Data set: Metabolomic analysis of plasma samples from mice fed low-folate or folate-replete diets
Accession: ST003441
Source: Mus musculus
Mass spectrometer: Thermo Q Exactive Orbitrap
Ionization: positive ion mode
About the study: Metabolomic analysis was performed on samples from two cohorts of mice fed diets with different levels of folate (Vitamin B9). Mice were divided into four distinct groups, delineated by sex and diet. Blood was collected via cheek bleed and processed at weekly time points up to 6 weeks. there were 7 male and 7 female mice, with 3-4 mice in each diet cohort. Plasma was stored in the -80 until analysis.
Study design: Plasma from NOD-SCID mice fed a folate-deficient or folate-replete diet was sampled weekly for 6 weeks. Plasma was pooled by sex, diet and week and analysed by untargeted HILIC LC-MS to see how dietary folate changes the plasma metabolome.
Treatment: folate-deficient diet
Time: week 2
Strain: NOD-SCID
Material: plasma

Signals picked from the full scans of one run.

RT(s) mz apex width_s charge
538 258.121 1.8e6 13 -
538 263.146 1.6e6 9 -
539 714.373 1.3e6 10 -
540 90.055 3.2e7 6 -
541 441.162 4.7e6 15 1
542 94.062 2.4e6 10 -
543 132.066 1.9e7 7 1
543 95.060 1.3e6 122 -
543 91.058 1.2e6 12 -
543 86.060 1.1e6 12 -
545 110.071 1.6e7 14 -
545 129.066 2.1e6 10 -
545 458.167 1.6e6 10 -
546 783.570 1.1e6 22 -
547 390.105 3.7e6 13 -
547 217.129 1.2e6 12 -
548 391.101 1.5e7 13 1
548 234.077 1.0e7 16 1
548 230.096 4.0e6 10 1
548 244.079 3.4e6 10 1
548 306.030 1.5e6 10 -
549 307.026 6.4e6 10 1
550 203.053 4.4e7 10 1
550 386.146 5.2e6 10 1
550 304.150 4.8e6 8 1
550 407.075 2.2e6 14 1
550 281.030 2.0e6 12 -
550 385.149 1.2e6 9 -
552 309.129 4.0e6 10 1
552 616.175 1.3e6 23 1
554 250.051 1.6e6 21 -
555 189.123 2.8e6 9 1
555 149.081 1.3e6 5 -
556 169.058 2.0e7 10 1
556 229.118 4.8e6 12 1
556 151.048 4.2e6 9 -
556 146.093 3.1e6 12 -
556 144.982 2.8e6 24 -
556 132.102 1.1e6 12 -
557 135.102 8.3e6 40 -
557 152.032 2.5e6 9 -
557 130.045 1.9e6 10 -
557 185.032 1.4e6 10 -
557 191.040 1.1e6 7 -
560 130.050 2.9e8 15 1
560 84.044 2.1e7 9 1
560 131.053 1.7e7 15 1
560 148.080 1.4e7 14 1
560 101.071 6.9e6 15 1
560 311.123 1.5e6 14 1
561 147.076 2.6e8 15 1
561 171.076 5.5e6 14 1
562 131.047 1.0e6 15 -
564 190.119 1.9e6 12 -
564 148.074 1.8e6 14 -
568 126.022 2.9e7 13 1
570 133.061 5.7e6 11 1
570 176.103 1.9e6 12 -
574 126.103 1.0e6 45 -
575 165.088 7.4e6 7 -
575 144.982 3.8e6 27 -
575 155.043 1.5e6 13 -
576 169.986 1.1e6 23 -
577 101.060 1.0e6 594 -
578 227.114 1.2e6 13 1
582 219.097 5.8e6 11 1
582 599.949 1.4e6 18 -
584 234.077 6.6e6 19 1
585 898.917 1.6e6 17 2
585 599.614 1.4e6 18 1
585 245.161 1.3e6 27 -
587 106.050 9.7e6 11 1
587 165.088 7.2e6 14 -
587 250.051 1.9e6 17 1
587 204.134 1.7e6 20 1
587 76.039 1.3e6 9 -
587 203.053 1.2e6 13 -
587 399.144 1.1e6 12 -
588 118.061 9.1e6 9 1
588 175.071 1.9e6 9 -
588 110.057 1.7e6 11 -
588 88.039 1.3e6 9 -
590 159.076 4.8e7 5 -
595 154.074 7.1e6 12 -
595 148.060 6.0e6 12 -
596 159.076 1.4e8 7 1
596 176.103 1.1e8 8 1
596 198.085 3.3e7 14 1
596 214.059 3.7e6 15 1
596 136.064 2.5e6 12 -
596 115.087 2.1e6 14 -
596 220.067 1.5e6 13 -
596 114.055 1.4e6 13 -
596 141.066 1.2e6 13 -
596 177.101 1.1e6 15 -
596 160.074 1.1e6 12 -
597 113.071 6.5e6 12 1
597 184.073 6.3e6 26 1
597 116.071 2.2e6 19 1
597 373.180 1.7e6 11 1
597 249.108 1.6e6 13 1
597 70.065 1.6e6 14 -
597 133.097 1.2e6 12 -
597 387.190 1.1e6 13 1
597 130.098 1.1e6 11 -
598 200.103 1.1e6 14 -
604 74.096 1.8e6 12 -
605 144.066 4.5e6 11 1
607 162.076 8.7e6 9 -
607 135.102 8.3e6 50 -
607 139.055 3.0e6 8 -
615 104.107 2.3e7 5 -
615 286.151 2.8e6 12 1
618 276.119 4.4e7 11 1
618 144.982 4.2e6 50 1
618 147.076 4.0e6 31 -
620 212.043 2.2e6 11 -
621 205.082 6.3e6 11 1
621 298.101 2.0e6 8 1
622 104.107 6.2e7 9 1
622 305.145 7.1e6 12 1
622 105.110 3.3e6 13 1
624 245.113 1.2e6 13 1
630 146.980 1.9e6 136 -
636 309.165 1.7e6 13 1
637 235.092 4.0e6 12 1
637 262.140 1.5e6 12 1
639 263.013 2.0e6 12 1
640 241.031 5.6e6 13 1
640 234.077 5.5e6 25 1
640 249.045 2.8e6 13 -
640 250.051 1.4e6 21 -
640 245.038 1.1e6 13 -
643 276.155 5.6e6 10 1
646 262.103 2.2e6 8 1
672 337.171 3.8e6 12 1
673 309.165 1.9e6 12 1
683 254.161 2.0e6 27 1
688 203.150 9.2e6 15 1
691 221.149 1.9e6 13 -
693 427.095 6.5e6 11 1
694 449.077 1.3e6 11 1
699 370.073 2.8e6 11 1
700 304.161 1.1e7 12 1
701 276.155 8.1e6 12 1
720 147.113 1.2e6 18 -
720 130.086 1.2e6 22 -
724 234.077 2.6e6 61 1
724 619.165 1.6e6 12 1
724 613.158 1.1e6 12 1
734 189.160 3.0e6 13 1
748 247.166 2.2e6 123 -
750 215.016 5.8e6 8 1
750 160.076 3.7e6 28 1
752 191.139 1.3e7 14 1
756 133.097 1.3e7 19 1
756 116.071 1.1e7 20 1
756 115.087 2.9e6 19 1
761 189.135 1.9e6 18 1
769 137.071 1.9e6 20 1
771 130.086 1.5e6 10 -
775 161.128 6.8e6 16 1
775 160.076 2.3e6 14 -
775 130.086 1.6e6 11 1
783 234.077 2.4e6 50 -
808 84.081 3.6e6 6 -
814 147.113 6.5e7 16 1
814 130.086 5.2e7 20 1
814 131.090 3.7e6 6 1
814 169.095 3.7e6 25 -
814 129.102 2.2e6 19 1
814 191.077 2.0e6 31 1
815 84.081 5.4e6 17 1
816 155.127 3.4e6 12 -
817 137.103 2.6e6 18 -
822 131.090 2.4e6 5 -
846 175.119 1.2e8 22 1
846 158.092 2.0e6 20 -
847 197.101 2.3e6 20 1
847 130.097 1.5e6 22 -
847 386.206 1.1e6 17 1
849 176.116 1.7e6 22 1
850 185.127 1.7e7 22 -
850 219.083 1.1e6 20 1
877 189.135 1.1e6 21 1
894 144.982 1.2e6 15 -
928 144.982 1.4e6 29 -
959 171.113 1.5e6 201 -
978 118.086 1.1e6 99 -
1008 213.098 2.9e6 175 -
1013 144.982 1.7e6 146 -
1021 214.091 1.7e6 173 -
1035 212.095 3.9e7 176 -
1047 118.086 1.1e6 77 -
1048 250.051 2.2e6 115 1
1067 234.077 6.6e6 175 1
1067 166.975 1.2e6 30 -
1072 135.102 7.9e6 432 -
1072 128.948 2.5e6 9 -
1074 128.993 1.5e6 15 -
